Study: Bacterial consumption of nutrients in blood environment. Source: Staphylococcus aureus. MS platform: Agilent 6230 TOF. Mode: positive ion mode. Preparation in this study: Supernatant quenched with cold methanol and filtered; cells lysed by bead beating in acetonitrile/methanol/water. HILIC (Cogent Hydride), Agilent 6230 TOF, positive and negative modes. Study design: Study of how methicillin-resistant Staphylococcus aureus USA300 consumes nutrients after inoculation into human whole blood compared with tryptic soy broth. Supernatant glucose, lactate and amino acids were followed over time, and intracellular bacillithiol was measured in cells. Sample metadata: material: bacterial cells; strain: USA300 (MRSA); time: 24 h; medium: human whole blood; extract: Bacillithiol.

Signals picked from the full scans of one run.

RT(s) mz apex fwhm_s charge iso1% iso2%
91 251.189 4.0e5 14 - - -
91 463.272 1.6e5 5 1 26 14
91 674.214 1.4e5 12 1 46 -
91 84.044 1.2e5 8 - - -
91 442.342 1.1e5 7 - - -
91 405.230 9.1e4 6 1 29 -
91 252.185 8.3e4 13 - - -
91 186.062 8.0e4 22 1 16 -
91 347.188 7.3e4 6 - - -
91 176.097 5.8e4 5 - - -
91 172.087 5.6e4 4 - - -
92 331.214 9.7e5 7 1 17 3
92 745.222 4.5e5 6 1 46 12
92 616.180 3.4e5 12 1 40 9
92 860.298 2.5e5 7 1 56 18
92 368.254 2.4e5 6 1 17 -
92 844.271 2.3e5 6 1 54 20
92 662.221 2.1e5 11 1 42 11
92 261.128 2.0e5 7 1 17 -
92 657.206 1.8e5 12 1 41 11
92 826.313 1.7e5 12 1 52 -
92 676.234 1.6e5 12 1 43 11
92 272.262 5.9e4 11 - - -
93 130.160 1.5e7 31 1 10 -
93 171.187 6.4e5 31 - - -
93 192.035 2.7e5 7 1 8 -
93 188.203 2.4e5 30 1 14 -
93 440.217 1.1e5 6 1 37 -
93 605.145 6.7e4 6 - - -
94 186.224 1.7e5 15 1 15 -
94 478.323 1.0e5 4 1 36 -
94 123.095 8.7e4 11 - - -
94 411.051 7.6e4 8 - - -
94 368.429 6.6e4 8 - - -
95 59.050 1.4e7 55 - - -
95 651.149 3.7e5 8 1 41 42
95 426.362 3.5e5 9 1 27 -
95 89.062 2.3e5 54 - - -
95 129.103 2.1e5 14 - - -
95 428.377 1.6e5 5 - - -
95 448.345 1.1e5 8 1 28 -
95 328.289 9.6e4 14 1 22 -
96 147.104 1.9e5 54 - - -
96 400.346 1.5e5 11 1 25 -
96 415.047 1.4e5 16 1 21 66
96 75.079 1.4e5 49 - - -
96 471.109 1.3e5 18 1 25 66
96 107.106 9.3e4 54 - - -
96 424.348 8.5e4 11 - - -
97 197.131 2.7e5 6 - - -
97 74.060 8.5e4 22 - - -
97 116.069 7.1e4 56 - - -
97 132.103 6.7e4 11 - - -
97 255.174 5.9e4 7 1 23 -
98 157.028 1.8e6 11 1 4 -
98 98.984 1.3e6 11 - - -
98 104.070 4.3e5 7 - - -
98 714.156 3.4e5 7 1 41 10
98 215.071 2.5e5 11 1 7 -
98 198.055 2.3e5 11 1 6 -
98 144.983 2.0e5 11 1 6 46
98 159.044 1.7e5 11 - - -
98 140.011 1.5e5 11 - - -
98 145.023 1.1e5 10 - - -
98 87.056 1.0e5 7 - - -
98 217.090 8.4e4 9 - - -
98 200.073 6.2e4 10 - - -
98 203.073 6.1e4 9 - - -
98 186.055 5.7e4 10 - - -
99 195.091 2.9e5 7 1 11 -
99 269.104 5.7e4 12 1 21 -
101 383.151 2.0e5 36 - - -
102 74.096 1.1e6 12 - - -
102 466.114 5.7e4 33 - - -
103 189.089 8.1e4 7 - - -
104 409.185 2.3e5 27 1 25 21
104 169.037 2.2e5 7 1 8 -
104 353.124 2.2e5 15 1 21 20
104 109.075 1.3e5 5 1 9 -
104 234.101 7.1e4 7 - - -
105 114.091 2.4e6 5 1 7 -
105 172.134 5.5e5 5 1 11 -
105 155.119 3.4e5 5 - - -
105 227.178 2.0e5 5 - - -
106 764.523 7.4e4 9 1 45 -
106 750.542 7.2e4 13 1 50 -
107 766.537 9.2e4 11 1 46 -
107 292.105 7.5e4 10 - - -
109 724.525 5.7e4 24 1 42 22
110 740.521 1.3e5 11 1 47 -
112 742.534 6.0e4 14 1 41 -
114 752.558 6.6e4 41 - - -
115 60.040 1.4e6 9 - - -
115 117.086 7.0e5 9 - - -
115 118.081 6.1e5 11 - - -
115 353.118 1.9e5 16 1 21 19
115 215.063 1.1e5 15 - - -
115 105.082 7.7e4 9 - - -
115 234.095 6.4e4 11 - - -
116 157.022 7.9e5 13 1 4 -
116 98.979 5.6e5 13 - - -
116 101.067 2.2e5 8 - - -
116 198.046 1.7e5 10 - - -
116 88.071 6.8e4 11 - - -
116 172.114 5.6e4 14 1 16 -
117 269.087 4.3e5 10 1 13 -
119 76.064 5.9e5 7 1 4 -
119 107.069 1.4e5 7 - - -
119 162.066 1.1e5 7 - - -
119 353.212 7.1e4 7 - - -
120 61.035 1.6e7 11 1 2 -
120 292.102 8.0e4 11 1 14 -
121 61.029 1.5e7 7 1 2 -
121 119.068 1.0e7 7 1 6 -
121 102.054 2.9e6 7 - - -
121 367.229 1.5e5 7 1 26 -
121 149.080 1.2e5 7 - - -
121 177.112 7.1e4 7 - - -
128 269.092 2.9e5 7 1 13 -
128 405.131 1.3e5 6 1 19 -
128 466.118 6.1e4 13 - - -
129 271.096 1.0e5 8 1 14 -
130 236.117 8.7e4 6 - - -
130 139.080 6.9e4 8 - - -
131 100.075 3.3e6 8 - - -
131 158.120 5.6e5 8 1 10 -
131 141.102 3.2e5 8 1 9 -
131 199.147 2.7e5 6 1 14 -
131 334.086 1.2e5 17 1 15 8
132 160.132 7.6e4 10 - - -
134 157.027 8.4e5 12 1 4 -
134 98.983 6.1e5 12 - - -
134 409.188 2.8e5 13 1 25 20
134 353.125 2.7e5 12 1 20 19
134 198.052 1.5e5 12 1 7 -
134 215.071 1.1e5 12 - - -
134 159.038 1.0e5 12 1 5 -
134 140.011 6.9e4 12 - - -
134 297.062 5.9e4 8 1 16 -
135 204.090 1.2e5 5 1 14 -
135 222.101 6.3e4 6 - - -
135 172.120 5.9e4 12 - - -
140 137.047 8.2e6 8 1 7 -
140 273.089 3.2e6 8 1 15 1
140 178.075 1.0e6 8 - - -
140 195.091 9.5e5 8 1 12 -
140 197.106 1.7e5 9 - - -
140 266.201 1.5e5 7 1 16 -
140 183.090 1.5e5 10 1 10 -
140 179.083 1.1e5 8 - - -
141 210.138 1.3e5 7 - - -
141 295.070 5.7e4 20 1 17 -
144 122.092 1.7e5 45 - - -
144 159.035 8.7e4 6 - - -
146 257.117 7.8e4 13 1 16 -
147 153.067 1.1e5 9 - - -
147 215.072 8.7e4 24 - - -
147 112.999 5.9e4 20 - - -
148 171.044 6.6e4 19 - - -
149 222.100 3.1e5 9 1 10 3
149 204.090 2.8e5 8 1 11 -
151 126.022 2.9e5 10 - - -
151 212.106 1.4e5 8 1 14 -
152 251.042 1.5e5 8 - - -
154 89.063 7.9e4 94 - - -
155 121.115 7.1e4 38 - - -
157 59.055 5.0e6 173 - - -
157 117.092 2.7e6 96 - - -
157 119.100 8.3e5 87 - - -
157 102.089 3.9e5 90 1 7 -
157 88.076 2.6e5 96 - - -
157 84.081 2.2e5 95 - - -
157 158.155 1.0e5 92 - - -
157 133.091 8.0e4 28 - - -
157 129.102 7.9e4 100 - - -
157 147.104 6.6e4 100 - - -
158 338.346 2.3e5 93 1 26 5
158 282.283 1.2e5 92 1 24 -
159 162.079 1.2e5 205 - - -
159 75.044 1.2e5 96 - - -
160 153.067 1.9e5 8 1 8 -
160 143.118 7.8e4 97 - - -
161 79.021 1.1e5 9 - - -
162 199.110 1.0e5 22 - - -
162 227.179 5.8e4 10 - - -
164 284.103 1.4e5 18 1 17 -
167 126.022 3.6e5 11 1 4 5
167 167.051 1.5e5 12 1 6 6
167 184.067 9.7e4 11 - - -
167 378.197 7.2e4 196 1 26 -
168 251.040 2.1e5 9 1 7 11
173 148.099 8.2e4 93 - - -
173 132.102 5.6e4 92 - - -
181 120.102 2.4e5 93 - - -
181 106.087 1.2e5 102 - - -
182 123.056 6.7e5 13 - - -
182 164.084 1.0e5 13 - - -
184 118.086 5.3e6 92 - - -
184 399.126 6.7e4 188 - - -
184 314.290 5.7e4 8 1 18 -
185 185.131 1.5e5 10 1 13 -
185 258.221 1.4e5 11 - - -
189 60.045 1.2e7 94 - - -
189 101.071 1.8e6 98 - - -
193 146.028 2.3e5 12 - - -
200 245.046 9.0e4 67 1 7 -
200 303.089 5.9e4 65 - - -
202 258.221 2.2e5 10 1 18 -
202 185.131 1.7e5 10 1 12 -
202 314.289 6.8e4 8 1 21 -
208 482.278 5.7e4 88 - - -
209 259.109 6.9e4 18 1 13 -
215 532.399 5.9e4 125 - - -
224 383.151 2.9e5 171 - - -
232 124.086 8.4e4 76 - - -
234 267.082 5.7e4 10 - - -
238 349.059 1.2e5 73 - - -
239 847.552 5.8e4 12 1 46 15
242 422.111 2.0e5 13 1 16 11
242 384.156 1.9e5 41 - - -
243 406.137 5.0e5 13 1 17 4
245 426.362 8.3e4 132 - - -
246 400.344 6.3e4 124 1 28 -
249 194.051 5.9e4 27 - - -
251 806.569 7.2e4 41 1 50 -
253 131.163 4.2e5 139 - - -
256 130.160 4.4e6 139 - - -
256 171.187 1.9e5 137 - - -
257 188.203 6.5e4 139 - - -
259 239.228 5.6e4 51 - - -
260 148.044 4.9e5 23 1 7 5
260 189.071 1.1e5 24 - - -
261 782.570 2.2e5 36 1 49 -
263 367.242 2.8e5 165 - - -
266 368.246 7.3e4 165 - - -
267 784.584 1.1e5 37 1 44 -
275 475.330 1.9e5 9 1 33 7
276 758.572 4.4e5 27 1 45 -
276 453.349 5.7e4 9 1 30 -
278 780.553 1.5e5 23 1 48 -
284 516.248 6.7e4 38 1 43 11
286 134.028 1.3e6 17 1 6 5
286 175.056 4.2e5 17 1 9 5
286 192.073 1.4e5 16 - - -
286 88.022 6.1e4 17 - - -
287 616.180 7.6e4 8 1 40 9
288 268.109 9.7e5 12 1 14 2
293 76.076 1.6e6 123 - - -
293 81.031 9.6e5 95 1 4 -
294 105.042 2.9e6 94 1 5 -
294 122.058 2.6e6 93 - - -
294 64.016 1.7e6 95 - - -
294 144.983 7.1e4 91 - - -
296 152.062 1.1e5 13 1 8 -
296 173.081 9.9e4 82 - - -
297 139.074 5.8e5 91 - - -
297 123.062 1.6e5 94 - - -
297 190.017 1.6e5 12 1 8 8
297 174.041 1.5e5 12 - - -
297 215.069 6.2e4 12 1 13 -
302 163.086 3.8e5 96 - - -
302 79.990 3.6e5 109 - - -
302 146.070 2.5e5 95 - - -
302 97.005 2.2e5 108 1 4 -
302 180.102 1.8e5 97 1 12 -
302 537.398 1.1e5 57 - - -
302 426.362 1.0e5 7 1 30 -
302 121.016 7.5e4 119 - - -
303 138.036 8.7e4 109 - - -
303 77.078 6.9e4 131 - - -
305 400.346 8.0e4 8 - - -
308 424.107 8.5e4 9 1 18 13
312 265.089 2.0e5 8 1 11 7
313 760.586 2.0e5 13 1 44 13
313 206.104 1.8e5 8 - - -
314 205.100 5.4e5 9 - - -
314 246.127 7.8e4 11 - - -
314 701.561 7.3e4 8 - - -
314 243.057 6.3e4 7 - - -
315 166.088 3.1e6 11 1 11 1
315 134.046 2.3e6 8 1 5 -
315 207.116 7.0e5 12 1 14 -
315 175.073 5.3e5 8 - - -
315 224.131 3.0e5 12 1 14 -
315 192.089 2.8e5 8 1 11 -
315 120.082 1.9e5 12 - - -
315 88.039 1.0e5 8 - - -
315 74.024 9.5e4 8 - - -
316 116.035 5.6e4 10 - - -
317 188.073 3.0e5 13 - - -
318 247.148 1.5e7 13 1 18 2
319 60.078 1.9e5 10 1 4 -
320 493.286 3.7e6 5 1 31 6
320 182.083 6.3e5 13 1 12 1
320 269.129 1.7e5 6 1 17 -
320 223.111 1.4e5 13 - - -
320 306.197 1.2e5 10 1 19 -
320 285.104 9.1e4 6 1 16 -
320 240.127 6.3e4 14 1 19 -
322 615.178 1.6e5 5 1 27 15
322 637.160 9.3e4 5 1 26 16
322 186.224 8.0e4 10 1 13 -
323 308.096 1.3e6 6 1 14 6
323 330.077 3.0e5 6 1 14 -
323 191.087 1.5e5 5 - - -
323 346.051 1.2e5 5 1 14 14
323 152.059 7.6e4 4 - - -
324 173.130 1.3e6 7 1 11 -
324 190.146 6.1e5 7 1 13 -
324 86.096 4.7e5 7 - - -
324 252.111 2.0e5 7 1 13 -
324 409.188 1.0e5 7 1 23 21
324 353.125 9.4e4 6 - - -
325 148.061 7.1e6 6 1 6 19
325 132.102 4.7e6 5 1 7 -
325 703.577 7.2e5 6 1 42 13
325 189.089 5.1e5 6 - - -
325 760.586 4.0e5 6 1 43 12
325 524.375 3.9e5 5 1 29 -
325 786.602 2.6e5 6 1 49 18
325 130.051 2.5e5 6 - - -
325 102.056 1.9e5 6 - - -
325 758.572 1.9e5 6 1 47 -
325 701.561 1.5e5 6 1 45 -
325 675.546 1.1e5 5 1 41 13
325 810.604 7.5e4 6 - - -
325 729.592 6.5e4 6 1 45 -
325 811.652 6.5e4 6 - - -
325 782.569 6.3e4 6 - - -
325 544.343 6.1e4 5 1 32 -
326 84.044 2.2e5 6 - - -
326 206.105 2.2e5 6 - - -
326 230.117 1.7e5 5 - - -
326 186.019 1.7e5 4 - - -
326 317.100 1.0e5 4 - - -
326 522.360 7.1e4 5 1 29 -
326 170.044 6.6e4 3 - - -
327 138.091 1.3e5 7 - - -
328 130.159 4.2e6 6 1 10 -
328 118.086 2.5e6 6 - - -
328 159.114 6.7e5 6 - - -
328 104.070 5.8e5 5 - - -
328 367.242 3.5e5 7 1 27 4
328 72.080 3.5e5 6 1 6 -
328 176.130 2.8e5 5 - - -
328 146.092 2.8e5 4 1 11 -
328 145.098 1.8e5 5 - - -
328 119.095 1.6e5 5 - - -
328 353.226 1.6e5 10 1 26 -
328 58.065 1.1e5 5 - - -
328 415.047 8.3e4 6 1 20 60
328 471.109 8.0e4 8 - - -
328 378.209 6.6e4 3 - - -
328 158.095 6.1e4 5 - - -
328 286.205 5.7e4 6 - - -
329 245.140 2.2e6 5 - - -
329 227.129 2.2e6 3 1 12 -
329 114.066 1.6e6 7 1 6 -
329 263.150 1.5e6 4 1 12 -
329 90.055 6.4e5 6 1 4 -
329 246.167 4.7e5 5 - - -
329 171.150 4.3e5 6 - - -
329 262.133 3.3e5 3 - - -
329 232.158 3.2e5 5 1 13 -
329 156.139 2.8e5 5 1 12 -
329 131.082 2.0e5 5 - - -
329 144.983 1.7e5 6 1 6 45
329 259.156 1.2e5 4 - - -
329 76.039 7.0e4 5 - - -
329 316.216 6.6e4 5 - - -
329 188.202 6.4e4 5 - - -
330 218.142 8.3e5 4 1 12 2
330 243.221 2.9e5 4 1 17 -
330 191.128 2.5e5 4 - - -
330 289.051 1.6e5 4 - - -
330 291.049 7.7e4 3 - - -
331 249.111 1.1e6 4 1 12 -
331 136.050 8.7e5 4 1 6 -
331 154.060 7.3e5 4 - - -
331 267.122 4.5e5 3 - - -
331 60.056 4.2e5 4 - - -
331 177.077 2.7e5 4 - - -
331 285.132 2.6e5 4 1 15 -
331 152.023 2.3e5 6 - - -
331 195.091 1.5e5 4 - - -
331 362.171 1.4e5 4 - - -
331 265.085 1.1e5 4 1 11 -
331 170.035 1.0e5 3 - - -
331 199.126 7.8e4 5 - - -
332 178.135 9.1e5 3 - - -
332 172.120 1.8e5 4 - - -
332 165.140 1.4e5 4 - - -
332 214.136 6.5e4 6 - - -
332 224.178 6.4e4 5 - - -
332 229.141 6.1e4 5 - - -
333 187.158 2.1e6 5 1 11 -
333 150.129 3.9e5 4 - - -
333 218.081 9.3e4 5 1 13 -
333 183.164 7.0e4 4 - - -
334 74.097 1.3e7 8 1 5 -
